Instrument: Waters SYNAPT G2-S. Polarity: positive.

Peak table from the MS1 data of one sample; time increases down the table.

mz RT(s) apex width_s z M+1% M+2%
154.086 448 1.5e3 19 - - -
179.118 448 1.2e3 17 1 19 -
267.668 448 1.0e3 12 - - -
180.102 448 8.8e2 17 - - -
267.578 448 8.4e2 5 - - -
164.107 448 7.9e2 8 - - -
110.096 448 6.4e2 16 - - -
267.474 448 5.5e2 4 - - -
279.100 448 5.2e2 5 - - -
267.549 448 5.0e2 9 - - -
249.124 449 2.5e3 17 1 16 -
305.089 449 1.6e3 6 1 19 24
267.610 449 1.1e3 9 - - -
267.650 449 9.9e2 6 - - -
267.453 449 6.5e2 8 - - -
585.282 449 5.7e2 18 - - -
267.512 449 5.5e2 10 3 34 -
267.536 449 5.4e2 6 - - -
442.098 450 8.6e2 5 - - -
685.237 450 7.5e2 13 - - -
314.123 450 5.3e2 10 - - -
267.242 450 4.9e2 7 - - -
707.220 451 2.5e3 16 1 26 -
267.657 451 5.3e2 4 - - -
343.122 452 2.0e3 15 - - -
256.092 452 8.5e2 8 - - -
192.032 452 7.1e2 7 - - -
596.303 452 7.0e2 23 - - -
723.195 452 6.2e2 10 - - -
159.077 452 5.4e2 13 - - -
327.155 454 1.6e3 16 - - -
208.027 454 1.3e3 5 - - -
190.017 454 1.1e3 5 - - -
234.097 454 9.8e2 11 - - -
260.123 454 9.0e2 21 - - -
128.071 454 7.8e2 6 - - -
216.086 454 7.6e2 8 - - -
174.076 454 7.4e2 7 - - -
357.213 454 7.2e2 28 - - -
336.108 455 1.3e3 12 1 25 -
